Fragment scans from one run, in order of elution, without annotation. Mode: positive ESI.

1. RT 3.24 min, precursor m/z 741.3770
231.0987;32.5, 302.1338;43.0, 325.1857;82.6, 326.1715;34.5, 350.1333;25.3, 396.2194;27.1, 399.1862;24.8, 440.2509;100.0, 511.2861;47.1, 512.2741;29.9, 520.2034;26.3, 609.2912;30.4, 626.3112;67.0, 741.3757;60.9

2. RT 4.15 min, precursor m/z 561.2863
120.0825;97.6, 173.0243;67.0, 227.1747;91.9, 243.1295;62.1, 246.1570;91.1, 248.1212;85.5, 272.1280;66.1, 285.1577;60.5, 285.8832;63.7, 356.2632;62.9, 359.1167;62.1, 371.1727;100.0, 380.1378;84.7, 507.1064;63.7

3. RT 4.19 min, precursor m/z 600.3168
162.1178;20.6, 201.1223;100.0, 202.1286;24.9, 211.1452;21.1, 215.1356;28.7, 229.1192;24.7, 230.1243;28.2, 257.1253;24.9, 357.2168;23.9, 361.0933;20.6, 442.2733;29.3, 498.2862;20.6, 560.3167;42.6, 594.9673;20.6

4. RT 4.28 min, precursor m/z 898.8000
136.0860;15.6, 199.1460;16.3, 203.1324;17.5, 226.1188;29.3, 357.2148;100.0, 358.2249;21.5, 470.2997;20.8, 480.2819;29.8, 498.2868;18.2, 637.8577;46.1, 638.3558;15.4, 655.4025;16.8, 715.8725;15.4, 836.9324;15.4

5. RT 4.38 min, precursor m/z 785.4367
126.0221;30.2, 271.0558;35.7, 272.0586;16.5, 462.2665;48.2, 480.2777;100.0, 481.2755;38.9, 482.2820;28.7, 498.2864;53.3, 502.2668;17.5, 516.2947;33.1, 518.2943;14.4, 533.3242;19.5, 538.2811;74.6, 539.2876;20.0

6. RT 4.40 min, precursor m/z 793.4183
126.0247;11.3, 320.1185;9.6, 337.2581;8.5, 356.2970;8.6, 462.2729;24.4, 463.2738;9.5, 480.2763;100.0, 481.2827;15.8, 498.2883;18.4, 500.2046;8.3, 516.3066;20.7, 536.2728;8.1, 538.2826;30.4, 758.3737;8.8

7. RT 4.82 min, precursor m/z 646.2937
145.0622;13.4, 152.0786;13.9, 155.1211;13.9, 253.1220;12.7, 265.1498;12.7, 289.9211;13.9, 314.1120;14.1, 350.7028;13.6, 373.7322;14.5, 417.2238;14.3, 530.3266;13.4, 536.2468;13.6, 554.2425;100.0, 555.2516;13.9

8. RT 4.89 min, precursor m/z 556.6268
113.0948;16.0, 119.0509;17.4, 143.1164;15.3, 155.1211;16.7, 189.0844;15.7, 201.1236;100.0, 211.1080;16.2, 223.8350;16.2, 229.1510;29.9, 256.1735;15.5, 368.1387;15.7, 439.3209;18.3, 481.2455;15.5, 522.3190;21.5

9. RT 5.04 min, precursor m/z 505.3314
139.1148;10.8, 159.0899;10.6, 162.9441;11.1, 181.1207;11.6, 209.1627;12.3, 231.1773;10.3, 244.1232;12.5, 319.1910;10.8, 337.1514;12.8, 371.2992;14.5, 391.7439;10.8, 394.1199;10.6, 424.2484;11.8, 505.3341;100.0

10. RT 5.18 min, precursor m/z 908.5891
126.0248;5.5, 355.2592;9.4, 464.2811;100.0, 465.2848;29.7, 466.2874;12.1, 482.2910;23.0, 483.2911;11.9, 484.2974;6.7, 496.3301;9.8, 500.2939;11.2, 502.3142;21.6, 503.3123;10.5, 505.2609;10.5, 565.6681;7.4

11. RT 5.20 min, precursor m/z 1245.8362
374.2676;5.4, 429.2598;99.8, 430.2646;29.1, 431.2761;100.0, 432.2816;23.5, 447.2715;21.7, 449.2974;5.7, 835.5327;45.6, 836.5336;26.9, 837.5468;93.2, 838.5503;46.0, 839.5623;30.0, 840.5779;9.4, 841.5651;7.8

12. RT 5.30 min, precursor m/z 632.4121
124.1107;12.8, 187.1410;11.6, 193.1603;10.7, 223.1284;10.8, 224.1291;11.4, 355.2611;18.7, 356.2684;19.0, 373.2814;19.2, 374.3466;10.7, 391.2863;20.3, 431.2747;47.5, 432.2810;17.7, 446.2808;12.6, 632.4137;100.0

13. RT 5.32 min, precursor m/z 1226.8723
197.2539;6.9, 217.1227;7.8, 355.2817;6.8, 373.2697;7.3, 374.2740;9.4, 391.2823;34.4, 392.2853;15.9, 407.2798;7.5, 431.2784;7.9, 799.5835;6.8, 817.5801;100.0, 818.5842;83.4, 819.5836;22.5, 820.5927;9.5

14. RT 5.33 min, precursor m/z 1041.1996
205.0717;14.8, 229.1575;21.7, 373.2720;21.9, 614.9044;17.2, 632.4114;100.0, 632.9100;83.1, 633.0028;17.9, 633.4124;40.0, 633.9113;35.4, 836.5540;21.4, 837.0521;35.7, 837.5500;19.0, 837.6343;17.2, 838.5728;18.4

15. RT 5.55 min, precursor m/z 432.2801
91.0608;4.7, 145.1002;4.1, 146.0211;4.9, 157.1202;4.5, 173.0948;4.3, 185.1347;4.3, 199.1530;5.2, 255.0956;4.5, 355.2609;9.1, 356.2727;5.7, 357.2768;6.0, 393.2125;5.2, 409.1778;5.3, 432.2797;100.0

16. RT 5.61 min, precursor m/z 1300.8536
431.2783;8.6, 489.2363;21.4, 713.0399;8.2, 839.5660;100.0, 840.5681;47.1, 841.5726;22.5, 842.5723;11.1, 856.5418;9.6, 875.0111;9.1, 892.5602;12.0, 892.6048;13.6, 897.5150;80.5, 898.5294;15.6, 1212.2185;9.1

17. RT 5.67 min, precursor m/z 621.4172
101.1079;13.7, 179.0879;14.1, 195.0852;11.9, 202.1531;13.3, 307.1638;11.9, 315.0881;17.0, 319.2442;11.7, 334.1262;11.9, 402.8535;13.7, 453.1815;11.7, 465.2414;11.9, 485.3216;12.9, 573.1389;11.9, 621.4162;100.0

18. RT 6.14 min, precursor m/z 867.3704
86.1035;6.0, 119.0935;7.0, 197.1257;6.3, 242.1458;6.3, 273.1259;6.8, 355.2704;6.3, 438.1992;7.1, 445.2862;8.0, 453.0759;8.6, 453.1673;100.0, 453.2390;6.0, 454.1686;25.1, 455.1681;23.3, 551.2844;7.2

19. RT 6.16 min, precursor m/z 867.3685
240.0808;5.8, 335.2550;8.6, 382.0474;5.4, 399.0088;5.3, 437.1939;13.6, 452.8982;5.3, 453.1084;5.3, 453.1667;100.0, 454.1702;37.4, 455.1674;19.9, 456.1716;12.4, 473.2111;6.0, 638.3460;5.6, 772.2760;5.6

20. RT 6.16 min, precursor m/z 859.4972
193.0030;7.6, 213.1664;7.2, 401.2554;7.0, 416.1804;8.2, 437.1917;100.0, 438.1960;27.7, 439.1947;12.6, 442.1666;8.0, 442.3380;7.8, 474.0330;8.6, 530.3030;8.8, 774.9354;7.5, 823.6376;7.7, 830.3831;7.2

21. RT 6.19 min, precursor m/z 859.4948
104.1203;12.0, 120.0825;20.5, 169.0959;13.0, 203.1151;12.2, 337.2717;12.8, 343.1859;13.2, 365.1388;13.2, 426.2036;15.4, 430.3338;13.2, 431.7328;12.0, 437.1903;100.0, 438.1969;48.0, 475.1760;12.8, 609.4502;12.4

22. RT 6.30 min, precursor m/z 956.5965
104.1061;13.0, 505.2303;8.7, 564.3061;100.0, 565.3107;37.4, 566.3096;5.6

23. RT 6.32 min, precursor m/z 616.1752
86.0979;10.2, 132.0877;7.9, 184.0781;12.6, 243.0280;8.9, 267.0365;7.7, 276.1797;9.0, 388.1246;8.1, 401.3229;7.7, 449.2485;9.7, 555.2772;7.5, 557.1638;28.2, 558.1659;27.1, 614.1815;14.4, 616.1783;100.0

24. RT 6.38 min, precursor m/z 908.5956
104.1081;4.3, 415.2760;6.4, 457.2375;10.1, 458.2310;6.1, 516.3069;100.0, 517.3109;27.1, 518.3110;10.0, 519.3171;4.5, 823.5355;4.4

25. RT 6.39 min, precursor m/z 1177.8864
339.2667;5.7, 357.2792;100.0, 357.3346;5.5, 358.2806;42.8, 359.2874;9.3, 375.2897;55.3, 376.2973;8.6, 393.3027;9.6, 394.2968;5.4, 767.5787;8.3, 768.5811;7.9, 785.5929;91.1, 786.5973;55.4, 787.5970;18.4

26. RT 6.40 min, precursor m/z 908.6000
104.1074;9.6, 184.0731;8.2, 337.2736;13.7, 415.2833;9.8, 416.2930;13.3, 457.2312;13.4, 464.8088;8.0, 513.2849;9.5, 516.3069;100.0, 516.3986;9.9, 517.3095;43.6, 518.3121;9.2, 520.3292;7.2, 879.6115;7.2

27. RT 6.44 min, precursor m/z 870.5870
337.2741;100.0, 338.2760;39.1, 339.2828;7.4, 478.2920;49.5, 479.2959;17.3

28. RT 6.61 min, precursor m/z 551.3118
86.0812;18.5, 104.1071;92.2, 120.9676;19.3, 362.3102;19.0, 363.2891;100.0, 364.2910;77.2, 503.1858;29.1, 505.2315;63.4, 506.2353;31.2, 542.3164;22.3, 543.3242;20.2, 544.3414;21.6, 548.2663;27.5, 551.3074;52.6

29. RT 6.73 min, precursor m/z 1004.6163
184.0742;57.6, 185.0779;4.9, 313.2749;9.8, 454.2945;5.9, 496.3391;100.0, 497.3397;32.3, 498.2748;11.4, 498.3435;6.7, 546.3564;24.0, 547.2268;5.0, 547.3558;23.6, 548.3545;11.3, 553.2493;5.9, 568.3426;5.8

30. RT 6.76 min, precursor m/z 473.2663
109.1075;11.2, 176.9879;21.5, 195.0005;23.0, 228.9775;19.5, 236.1910;16.3, 313.2745;100.0, 314.2782;14.5, 353.2641;13.6, 431.1836;13.6, 433.2310;62.7, 434.2309;12.5, 449.2042;13.1, 467.2051;12.5, 469.2193;20.4

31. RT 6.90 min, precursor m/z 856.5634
83.1011;7.1, 184.0738;11.3, 249.1300;6.3, 299.2923;6.6, 339.2856;15.4, 363.3475;9.1, 485.2635;30.7, 486.2578;7.0, 496.3393;10.3, 518.3202;11.4, 544.3354;100.0, 545.3354;32.5, 546.3310;11.1, 853.5759;19.2

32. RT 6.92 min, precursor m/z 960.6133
184.0723;8.5, 339.2880;32.6, 340.2897;9.1, 462.2966;29.4, 480.3072;100.0, 480.3927;5.4, 481.3082;37.6, 482.3612;11.3, 483.3629;5.0, 502.2904;7.3, 522.3544;28.8, 523.3597;21.7, 524.2683;6.2, 544.3394;5.2

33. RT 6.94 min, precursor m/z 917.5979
118.0674;12.8, 216.0579;17.5, 309.3033;13.0, 339.2874;37.1, 340.2914;14.8, 419.2432;13.7, 438.2985;88.9, 439.2984;24.6, 462.2976;31.2, 480.3064;100.0, 481.3088;40.7, 482.3576;33.5, 483.3755;14.2, 544.3347;18.1

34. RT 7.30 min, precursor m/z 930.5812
216.0639;11.1, 231.2076;8.1, 337.2777;21.4, 341.3058;100.0, 342.3092;25.0, 343.3200;7.9, 359.2751;8.1, 450.7390;8.2, 455.1431;8.9, 464.3065;12.2, 465.2279;9.4, 482.3258;22.7, 483.3279;9.5, 684.4461;7.9

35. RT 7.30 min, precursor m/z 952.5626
104.1081;16.2, 106.0541;12.8, 164.0141;18.3, 195.0087;13.0, 341.3028;17.6, 472.2818;13.5, 482.3372;27.1, 504.3056;100.0, 505.3066;24.6, 526.3185;15.5, 542.2808;13.4, 549.2233;13.0, 558.3390;17.9, 570.3585;13.2

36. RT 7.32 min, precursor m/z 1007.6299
184.0756;11.9, 310.3054;8.8, 341.3042;100.0, 342.3074;28.1, 421.2696;8.3, 465.3169;8.8, 482.3245;61.2, 483.2708;9.8, 483.3256;19.6, 484.3340;15.4, 524.3688;32.8, 525.3808;10.3, 526.3281;9.0, 560.3764;9.4

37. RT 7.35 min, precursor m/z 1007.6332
184.0729;12.6, 341.3068;47.3, 342.3046;13.7, 464.3169;15.3, 482.3238;100.0, 483.3267;34.4, 484.3520;6.8, 494.2481;7.7, 522.3533;10.6, 524.3676;23.5, 525.3705;13.1, 526.3223;9.0, 546.3417;7.1, 548.2923;8.3

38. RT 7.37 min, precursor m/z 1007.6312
184.0741;7.9, 341.3045;26.2, 464.3137;26.0, 482.3249;100.0, 483.3279;35.4, 484.3343;8.0, 524.3710;14.9, 525.3754;4.6, 526.3142;6.4

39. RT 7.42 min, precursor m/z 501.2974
164.0146;4.0, 341.3033;12.6, 443.2538;12.9, 461.2645;100.0, 462.2672;6.5, 477.2291;5.2

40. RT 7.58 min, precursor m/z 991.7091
104.1105;7.7, 133.0836;8.2, 184.0766;12.0, 317.1739;8.3, 468.3485;12.3, 522.3080;8.6, 524.3724;100.0, 525.3746;44.6, 526.2887;9.5, 526.3771;21.4, 546.3413;12.6, 546.3540;14.1, 572.3762;21.1, 672.5740;9.0

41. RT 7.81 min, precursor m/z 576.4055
104.1051;36.8, 184.0735;68.7, 184.1016;20.5, 234.1153;20.5, 237.1300;17.6, 249.1148;20.8, 250.1670;18.9, 294.1669;18.5, 355.3260;17.6, 383.2333;18.5, 460.2548;22.4, 482.2568;16.9, 558.3909;27.2, 576.4100;100.0

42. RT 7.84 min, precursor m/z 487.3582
80.0494;15.9, 105.0738;13.0, 137.0989;14.3, 142.9321;12.1, 176.9979;15.2, 193.1135;15.2, 236.9984;11.0, 239.1270;11.7, 257.1446;11.0, 270.2231;11.5, 306.2835;11.5, 336.1886;13.9, 411.1187;12.6, 487.3589;100.0

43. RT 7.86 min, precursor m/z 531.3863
102.0637;8.0, 111.0409;8.4, 208.1377;10.0, 237.0903;8.0, 253.1786;7.8, 263.1013;8.4, 341.3072;8.4, 351.2535;8.2, 398.9652;8.2, 465.1852;8.0, 469.2456;9.0, 473.2890;8.7, 508.4370;10.3, 531.3865;100.0

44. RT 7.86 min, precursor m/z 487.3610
101.9372;10.6, 109.0952;10.4, 123.1207;9.2, 129.1232;10.6, 130.9639;11.3, 131.0890;10.9, 163.1523;12.0, 175.0016;9.7, 183.0386;12.5, 217.1142;8.2, 299.1211;9.4, 409.2507;12.0, 484.2715;11.6, 487.3620;100.0

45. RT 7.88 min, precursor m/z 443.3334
100.9901;6.9, 110.0377;7.4, 113.0018;6.9, 132.8474;6.9, 135.1253;7.1, 171.1392;8.2, 272.3349;9.2, 287.2328;6.9, 313.3055;9.8, 326.9659;7.3, 405.0312;7.4, 441.3059;17.8, 441.3578;6.4, 443.3338;100.0

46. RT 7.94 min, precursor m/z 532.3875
117.0909;23.4, 132.0986;24.6, 155.0786;22.2, 173.0949;23.8, 175.1330;31.8, 187.0785;20.2, 251.1834;20.6, 277.1418;29.8, 291.0046;21.8, 291.2115;23.8, 298.2791;28.2, 324.3684;25.8, 415.3533;23.0, 532.3876;100.0

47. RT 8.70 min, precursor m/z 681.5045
115.0736;11.1, 142.1559;9.2, 188.9458;10.5, 230.1601;9.8, 258.1179;11.0, 325.2110;100.0, 327.0955;10.6, 350.2188;9.8, 351.1010;12.1, 376.2271;9.5, 377.2874;10.8, 379.2921;16.0, 679.2819;9.8, 679.4500;9.7

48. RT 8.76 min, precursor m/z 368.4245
103.1207;9.4, 108.0925;10.1, 166.1621;8.4, 179.1811;10.4, 184.1780;8.4, 197.0587;10.6, 201.0355;10.3, 266.2836;10.3, 268.2597;8.9, 324.3224;51.9, 324.3711;10.8, 339.3413;10.4, 366.3403;13.0, 368.4242;100.0

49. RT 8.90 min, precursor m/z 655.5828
182.2164;5.2, 263.1332;4.8, 276.9993;4.2, 339.2347;4.1, 339.2858;100.0, 339.3322;5.9, 340.2887;17.8, 341.2853;14.5, 397.2987;4.3

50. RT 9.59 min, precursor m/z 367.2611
142.1085;15.4, 145.1052;27.3, 165.1595;16.4, 172.0767;16.1, 181.2333;14.7, 185.0965;18.5, 220.8737;26.9, 264.2603;21.0, 264.3023;22.4, 309.2199;21.0, 324.3287;100.0, 325.3218;18.5, 349.3211;15.4, 365.1393;14.0

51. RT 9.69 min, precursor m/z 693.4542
184.0742;12.2, 211.0972;20.3, 227.1271;12.6, 230.1599;9.7, 297.1406;9.1, 315.2153;9.4, 367.3214;12.1, 393.1911;9.3, 413.7589;9.5, 437.2114;27.1, 448.8588;9.0, 505.3519;36.5, 506.3551;11.2, 693.4554;100.0

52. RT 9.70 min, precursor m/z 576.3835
184.0805;12.7, 191.9247;12.3, 210.1097;13.3, 263.2360;14.2, 270.1413;12.3, 273.1949;14.2, 287.1350;13.3, 292.1962;13.5, 325.1782;13.3, 333.1898;12.3, 463.3235;12.7, 537.3120;16.4, 543.2025;12.1, 576.3844;100.0

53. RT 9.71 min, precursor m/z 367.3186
61.9575;19.1, 81.0680;15.9, 95.0820;15.9, 123.1161;15.3, 183.1890;30.9, 184.1830;15.9, 184.1970;18.2, 186.7875;15.6, 231.0775;20.2, 249.1929;17.1, 267.0038;19.7, 324.3247;100.0, 349.3332;17.9, 367.3173;86.1

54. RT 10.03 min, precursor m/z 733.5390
115.0711;18.0, 142.9435;16.6, 184.0735;55.1, 203.1233;14.3, 303.1944;23.1, 305.1393;15.2, 327.2527;15.2, 340.7739;15.4, 355.2503;14.3, 402.1469;13.3, 455.2481;13.5, 476.2808;13.5, 725.6061;15.2, 733.5451;100.0

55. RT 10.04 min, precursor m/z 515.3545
98.1062;13.4, 185.8865;12.9, 188.9208;16.1, 313.9876;15.6, 336.8007;13.9, 349.1732;14.1, 353.2150;12.7, 363.7910;14.1, 471.3292;14.6, 512.2798;13.6, 513.2881;14.9, 513.4161;13.6, 513.5043;13.9, 515.3561;100.0

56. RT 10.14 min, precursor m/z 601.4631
133.0878;11.9, 138.0452;13.4, 163.1494;13.2, 194.9961;13.0, 231.1799;11.4, 251.0253;12.1, 304.9692;12.1, 314.8725;11.2, 335.2227;11.7, 347.1519;11.0, 429.1552;11.0, 433.3653;11.0, 517.2275;11.4, 601.4650;100.0

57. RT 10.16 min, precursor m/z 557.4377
87.0263;12.9, 87.0423;16.2, 184.8960;13.3, 222.1780;14.7, 244.8441;12.6, 284.8069;15.6, 338.8467;12.4, 344.7968;12.4, 357.0250;14.4, 428.3564;12.9, 489.2045;14.0, 554.3576;14.7, 555.4127;12.9, 557.4360;100.0

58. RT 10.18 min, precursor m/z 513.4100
80.8928;7.7, 184.8945;8.7, 187.1246;7.0, 205.1059;8.9, 274.2668;9.7, 274.8037;7.0, 341.1524;7.2, 357.1980;6.9, 370.7744;6.9, 381.8081;7.2, 399.2586;8.0, 455.0961;8.0, 511.2823;9.5, 513.4115;100.0

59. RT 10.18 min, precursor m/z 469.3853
80.9464;10.9, 107.9602;10.1, 154.0852;9.9, 162.9160;7.1, 165.1590;12.7, 245.0993;7.1, 254.8290;10.2, 256.2653;8.0, 260.1206;8.2, 301.7877;8.5, 342.3173;7.8, 425.2765;9.5, 426.1583;8.3, 469.3827;100.0

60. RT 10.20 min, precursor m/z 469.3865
147.0512;12.7, 184.0459;11.4, 184.8883;13.6, 242.8393;10.2, 254.2521;10.7, 284.8107;19.8, 285.8196;12.7, 319.2907;10.5, 336.7940;10.5, 351.0897;11.6, 379.4178;9.8, 458.4742;17.0, 466.4638;18.0, 469.3859;100.0

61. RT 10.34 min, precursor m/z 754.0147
87.0458;68.8, 175.1375;54.8, 200.1192;100.0, 201.1228;32.1, 203.1271;77.2, 229.1445;32.1, 233.1642;32.9, 258.1669;48.1, 287.1793;32.5, 361.2761;31.2, 390.3091;39.2, 410.8969;30.8, 613.5615;40.5, 754.0155;69.6

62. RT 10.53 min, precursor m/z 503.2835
166.0596;10.3, 168.0740;15.3, 176.0392;11.1, 238.1903;11.5, 395.3087;11.1, 398.1595;9.7, 400.2565;9.1, 426.2695;10.7, 444.3177;11.3, 457.2752;14.8, 463.3604;13.2, 501.3363;19.8, 501.3761;23.3, 503.2838;100.0

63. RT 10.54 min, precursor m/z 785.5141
87.0434;24.5, 184.0704;25.2, 185.1099;14.5, 190.9027;18.2, 200.1172;23.1, 203.1275;24.2, 229.1417;33.3, 258.1592;25.4, 428.9702;14.7, 430.3175;17.5, 487.3252;14.2, 783.2012;14.2, 783.2525;22.8, 785.5195;100.0

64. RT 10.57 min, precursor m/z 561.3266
81.0753;19.0, 90.9775;14.5, 152.0440;16.9, 184.8989;14.0, 206.1921;16.9, 282.2801;14.0, 310.3136;20.6, 395.3521;20.6, 421.2321;15.0, 457.1426;15.8, 457.2772;15.3, 559.3804;42.7, 559.5154;76.5, 561.3306;100.0

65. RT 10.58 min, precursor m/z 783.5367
87.0453;66.3, 99.0903;42.4, 184.0746;89.0, 200.1293;36.0, 203.1290;69.8, 204.1311;69.8, 229.1401;100.0, 233.1713;62.8, 258.1627;73.8, 261.1674;62.2, 316.6999;37.2, 639.8597;37.2, 779.5043;43.6, 783.5433;89.0

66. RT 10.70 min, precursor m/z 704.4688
157.1212;49.3, 177.1106;16.1, 204.1311;14.2, 206.1393;39.7, 215.1640;13.5, 223.8897;13.7, 235.1571;14.7, 331.2614;19.0, 535.9264;17.3, 605.0039;13.5, 663.4475;20.9, 687.0710;14.2, 701.9811;16.3, 704.4675;100.0

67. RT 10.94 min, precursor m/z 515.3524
102.0918;17.3, 142.9354;13.7, 162.0445;12.6, 174.0115;13.5, 182.8934;12.6, 209.0765;15.3, 244.8506;13.2, 257.2752;16.4, 284.2689;14.8, 431.1219;14.8, 469.3229;12.8, 513.3397;16.0, 513.4108;22.8, 515.3524;100.0

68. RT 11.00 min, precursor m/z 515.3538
125.0317;13.5, 144.9329;10.6, 158.9676;11.4, 162.0953;11.4, 176.0645;16.5, 185.8885;11.4, 310.0315;13.1, 341.1530;10.8, 347.2788;11.2, 379.0077;10.8, 461.2922;12.7, 469.3205;18.8, 513.4011;11.6, 515.3531;100.0

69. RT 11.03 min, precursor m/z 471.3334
86.0572;15.2, 135.0002;12.3, 159.0193;13.0, 174.0846;13.3, 181.0481;14.7, 181.9452;14.5, 184.8897;13.3, 278.0786;14.0, 425.2307;12.8, 433.3444;14.0, 451.7979;15.4, 469.3477;15.2, 469.3871;12.3, 471.3320;100.0

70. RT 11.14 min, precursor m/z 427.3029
166.0905;10.2, 175.1111;11.8, 176.0736;9.9, 206.1609;9.3, 219.1367;27.0, 233.1705;11.3, 261.2507;9.9, 289.2139;9.6, 337.0750;10.5, 357.1534;10.0, 385.2989;13.3, 425.2785;20.7, 425.3592;14.4, 427.3017;100.0

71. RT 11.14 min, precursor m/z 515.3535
85.0994;14.2, 136.0118;13.5, 162.0535;22.6, 195.2298;16.3, 220.9978;13.3, 284.8248;16.3, 304.9874;13.5, 314.1541;13.3, 331.2249;13.0, 468.2043;14.0, 469.3149;14.4, 470.3402;13.5, 513.4018;19.8, 515.3528;100.0

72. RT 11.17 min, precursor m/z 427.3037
121.1065;9.9, 138.0270;11.2, 158.9626;10.9, 165.0916;28.1, 173.1345;10.2, 177.1330;10.4, 183.0954;12.0, 186.1230;9.9, 208.1466;9.7, 284.8126;10.0, 303.1609;10.7, 418.8089;10.9, 425.3611;21.6, 427.3030;100.0

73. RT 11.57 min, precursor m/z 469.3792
104.9706;47.8, 135.0035;100.0, 152.1503;54.9, 174.0597;60.4, 214.9590;51.4, 287.1724;46.9, 425.3242;46.9, 426.3497;54.9, 429.0877;45.9, 429.3307;52.2, 441.3501;45.0, 467.1447;48.7, 467.4111;59.5, 469.3770;54.9

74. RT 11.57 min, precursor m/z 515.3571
125.0944;17.1, 132.9901;15.6, 176.0739;23.5, 184.8891;29.2, 204.1006;14.2, 242.9272;17.8, 252.8796;13.5, 256.2637;17.1, 277.1401;14.7, 326.8094;15.6, 333.1647;17.5, 494.3168;14.7, 513.4036;17.3, 515.3575;100.0

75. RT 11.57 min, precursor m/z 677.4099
129.9111;10.9, 135.0059;10.3, 162.0505;12.5, 162.9982;12.2, 175.9583;10.3, 230.1611;14.6, 259.9459;11.1, 435.2906;11.6, 511.4157;12.4, 552.5529;11.3, 599.0070;11.6, 631.3973;13.1, 675.4341;15.3, 677.4094;100.0

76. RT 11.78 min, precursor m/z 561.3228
82.9545;22.6, 161.0286;16.1, 162.0493;13.8, 264.2638;100.0, 282.2819;18.2, 300.8020;15.9, 309.0303;18.0, 378.8633;17.7, 457.2755;14.3, 493.0367;14.1, 559.3842;37.1, 559.4458;20.3, 559.5131;71.9, 561.3214;47.7

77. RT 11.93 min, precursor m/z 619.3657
233.1914;13.7, 247.2042;14.1, 355.1458;14.1, 414.2883;13.2, 481.2704;14.1, 489.3894;14.4, 515.3248;14.1, 534.3063;13.2, 536.4221;14.6, 573.3623;22.3, 588.1356;14.6, 617.2076;12.7, 617.4055;23.0, 619.3627;100.0

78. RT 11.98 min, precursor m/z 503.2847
137.0642;9.2, 146.9888;13.0, 208.8844;9.4, 331.1203;11.0, 412.2770;9.4, 415.2328;9.6, 445.2870;10.1, 457.2737;42.5, 458.2814;9.9, 461.1902;9.0, 500.4285;12.3, 501.3389;13.4, 501.3765;10.7, 503.2845;100.0

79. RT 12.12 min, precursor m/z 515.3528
115.9600;11.2, 135.0003;16.3, 176.0638;23.7, 213.0094;14.8, 225.1240;11.0, 257.2654;13.1, 304.9833;14.6, 329.2085;13.8, 351.2343;14.4, 355.9291;11.6, 382.8360;14.2, 426.7963;11.6, 469.3167;20.9, 515.3512;100.0

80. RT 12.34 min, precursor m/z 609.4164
102.0618;12.3, 155.9615;10.2, 176.0658;9.9, 216.9200;10.0, 260.9521;10.0, 268.8233;10.4, 270.9838;11.6, 288.9302;11.3, 299.3140;9.7, 354.9107;11.6, 380.9762;10.0, 417.2319;11.6, 539.2676;10.4, 609.4161;100.0

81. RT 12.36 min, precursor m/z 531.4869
90.9796;11.4, 158.9642;18.7, 162.9952;10.2, 176.0650;13.1, 188.9679;10.9, 200.9513;10.9, 226.9569;9.5, 270.9757;15.9, 291.8266;12.3, 338.9760;10.4, 359.2119;10.7, 485.2935;9.7, 501.1938;10.2, 531.4849;100.0

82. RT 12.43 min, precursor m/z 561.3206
90.9742;13.1, 110.0330;13.3, 128.9916;14.1, 163.9980;12.9, 226.9509;22.7, 330.9408;12.3, 379.1924;12.7, 389.2437;12.3, 394.3311;13.7, 427.3104;12.5, 515.3122;16.2, 559.3763;93.6, 559.5154;84.0, 561.3235;100.0

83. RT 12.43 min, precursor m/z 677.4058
87.0408;13.8, 134.9998;12.8, 216.9168;46.1, 229.1346;15.6, 234.8995;16.8, 269.9897;14.2, 273.0293;13.8, 276.9652;14.0, 439.2058;14.2, 479.0382;13.5, 524.4663;13.0, 551.3267;19.6, 601.6356;13.8, 677.4065;100.0

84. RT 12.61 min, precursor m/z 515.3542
90.9773;15.5, 107.9701;14.4, 148.9420;12.5, 176.0672;19.4, 185.8893;14.2, 208.8923;12.9, 283.2596;13.6, 284.2618;20.9, 379.1731;15.7, 387.1927;16.3, 397.3818;12.3, 469.3181;28.6, 512.4941;15.7, 515.3470;100.0

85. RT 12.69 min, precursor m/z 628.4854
222.9814;6.3, 272.6950;6.4, 284.8148;5.8, 288.9898;6.9, 328.8475;6.6, 329.1612;7.6, 331.1803;6.1, 356.9231;7.0, 560.4358;5.8, 560.5004;100.0, 561.5017;21.7, 562.5117;7.8, 572.6713;5.9, 625.5717;6.4

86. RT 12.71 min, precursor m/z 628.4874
87.0449;5.1, 157.1252;5.9, 226.9485;7.0, 342.2034;5.9, 354.8351;4.6, 364.8540;5.6, 423.7613;5.9, 429.2829;5.1, 548.6782;4.6, 560.4995;100.0, 561.2703;4.8, 561.5001;30.6, 561.5928;4.6, 562.4997;9.9

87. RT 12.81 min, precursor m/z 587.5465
80.9448;12.9, 89.0577;13.1, 162.0473;12.9, 176.9399;13.4, 216.9230;22.3, 217.1437;12.9, 218.9224;15.6, 226.9507;13.6, 301.2774;12.7, 324.9062;12.5, 387.1429;12.7, 565.3751;13.6, 585.5297;12.5, 587.5461;100.0

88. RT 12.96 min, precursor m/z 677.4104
177.0089;13.5, 218.9198;11.1, 276.9872;12.2, 326.7798;10.7, 352.9254;11.7, 389.0820;13.0, 444.1388;12.2, 451.1287;12.0, 510.8437;14.3, 537.4036;17.2, 538.3914;23.0, 539.4071;12.2, 675.4323;13.9, 677.4083;100.0

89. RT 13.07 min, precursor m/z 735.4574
99.0795;21.6, 158.9597;15.0, 189.0797;15.3, 242.9261;15.3, 264.2764;14.4, 273.1951;19.5, 355.2063;18.6, 368.8177;18.9, 387.9880;17.4, 438.2881;17.1, 537.4037;16.8, 538.4009;21.0, 733.3161;15.3, 735.4476;100.0

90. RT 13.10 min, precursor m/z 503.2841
147.1162;9.6, 162.0470;13.7, 174.0194;9.0, 251.0134;11.0, 275.0939;13.7, 399.2355;11.0, 400.2404;10.8, 411.2838;9.8, 445.2357;10.8, 446.9780;13.9, 457.2761;9.6, 460.4935;9.2, 501.3497;12.1, 503.2796;100.0

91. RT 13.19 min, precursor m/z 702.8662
90.9770;11.1, 97.0992;7.4, 158.9613;27.0, 200.1295;8.0, 226.9530;100.0, 227.9544;15.6, 228.9528;8.0, 294.9404;27.0, 362.8265;6.9, 362.8530;8.1, 362.9262;19.0, 430.9171;25.4, 488.9470;7.1, 612.1393;6.8

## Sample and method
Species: Mus musculus
Instrument: maXis
Study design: Metabolomes of organs from germ-free and specific pathogen free female mice were profiled to see how the microbiota shapes the chemistry of many body sites. Tissues were extracted with ethanol-water or methanol-water, with blanks and pooled mixes included.
Method: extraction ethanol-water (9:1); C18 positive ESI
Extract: ethanol-water (9:1)
Sex: female
Health: healthy
Genotype: specific pathogen free
Data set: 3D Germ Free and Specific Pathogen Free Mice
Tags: mouse
Repository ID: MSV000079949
